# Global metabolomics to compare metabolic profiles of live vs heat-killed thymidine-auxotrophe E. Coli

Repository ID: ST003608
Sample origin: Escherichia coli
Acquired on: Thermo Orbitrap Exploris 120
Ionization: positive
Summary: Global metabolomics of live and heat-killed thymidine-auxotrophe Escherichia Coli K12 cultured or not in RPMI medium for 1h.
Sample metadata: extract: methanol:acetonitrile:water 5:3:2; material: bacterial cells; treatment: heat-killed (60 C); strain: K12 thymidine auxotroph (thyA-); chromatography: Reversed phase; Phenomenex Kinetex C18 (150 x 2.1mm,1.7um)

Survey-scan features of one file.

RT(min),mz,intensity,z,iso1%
3.73,93.503,1.7e5,-,-
3.73,101.010,1.6e5,-,-
3.73,716.523,1.3e5,-,-
3.73,546.489,1.2e5,-,-
3.73,434.324,9.2e4,-,-
3.73,745.558,9.1e4,-,-
3.74,114.558,6.8e5,-,-
3.74,123.040,6.1e5,-,-
3.74,401.238,5.7e5,2,47
3.74,409.271,3.3e5,-,-
3.74,384.263,3.0e5,2,56
3.74,309.900,2.8e5,-,-
3.74,273.917,2.7e5,-,-
3.74,102.553,2.6e5,-,-
3.74,182.022,2.6e5,-,-
3.74,176.954,2.3e5,-,-
3.74,416.373,2.3e5,-,-
3.74,128.019,1.9e5,-,-
3.74,257.939,1.8e5,-,-
3.74,388.342,1.8e5,-,-
3.74,103.561,1.6e5,-,-
3.74,238.173,1.6e5,-,-
3.74,801.470,1.2e5,-,-
3.74,115.059,1.1e5,-,-
3.74,145.954,7.1e5,-,-
3.74,94.547,6.5e5,-,-
3.74,291.890,5.7e5,-,-
3.74,334.912,5.4e5,-,-
3.74,120.526,4.2e5,-,-
3.74,293.885,4.1e5,-,-
3.74,190.978,4.1e5,-,-
3.74,176.952,3.4e5,-,-
3.74,324.883,3.2e5,-,-
3.74,381.722,3.2e5,-,-
3.74,152.047,2.9e5,-,-
3.74,336.908,2.5e5,-,-
3.74,74.531,2.4e5,-,-
3.74,190.489,2.2e5,-,-
3.74,322.888,2.0e5,-,-
3.74,255.939,2.0e5,-,-
3.74,275.912,1.7e5,-,-
3.74,311.896,1.7e5,-,-
3.74,292.913,1.5e5,-,-
3.74,113.515,1.4e5,-,-
3.74,94.546,9.0e5,-,-
3.74,380.724,8.7e5,2,51
3.74,181.014,8.6e5,-,-
3.74,133.033,7.9e5,-,-
3.74,371.738,6.9e5,-,-
3.74,83.536,6.7e5,-,-
3.74,140.962,6.1e5,-,-
3.74,70.013,5.7e5,-,-
3.74,187.981,4.8e5,-,-
3.74,120.536,4.7e5,-,-
3.74,123.049,4.3e5,-,-
3.74,400.740,3.6e5,-,-
3.74,98.961,3.6e5,-,-
3.74,466.293,3.6e5,-,-
3.74,392.251,3.3e5,-,-
3.74,145.981,2.9e5,-,-
3.74,215.983,2.9e5,-,-
3.74,82.022,2.7e5,-,-
3.74,102.509,2.5e5,-,-
3.74,92.004,2.3e5,-,-
3.74,175.480,2.2e5,-,-
3.74,254.148,2.1e5,-,-
3.74,121.534,2.1e5,-,-
3.74,314.944,2.1e5,-,-
3.74,390.284,1.9e5,-,-
3.74,124.964,1.9e5,-,-
3.74,144.957,1.8e5,-,-
3.74,178.981,1.8e5,-,-
3.74,296.965,1.8e5,-,-
3.74,288.892,1.7e5,-,-
3.74,133.974,1.7e5,-,-
3.74,202.996,1.6e5,-,-
3.74,210.013,1.4e5,-,-
3.74,116.972,1.3e5,-,-
3.74,127.968,1.1e5,-,-
3.75,91.009,9.4e5,-,-
3.75,100.011,9.0e5,-,-
3.75,117.960,8.7e5,-,-
3.75,68.993,8.1e5,-,-
3.75,112.517,8.0e5,-,-
3.75,161.970,7.7e5,-,-
3.75,185.983,7.5e5,-,-
3.75,113.518,7.2e5,-,-
3.75,101.012,5.6e5,-,-
3.75,91.028,5.1e5,-,-
3.75,112.967,4.9e5,-,-
3.75,69.994,4.9e5,-,-
3.75,91.006,4.6e5,-,-
3.75,131.035,4.5e5,-,-
3.75,132.032,4.2e5,-,-
3.75,291.885,3.8e5,-,-
3.75,208.015,3.5e5,-,-
3.75,307.900,3.5e5,-,-
3.75,92.006,3.0e5,-,-
3.75,103.087,2.8e5,-,-
3.75,246.161,2.7e5,-,-
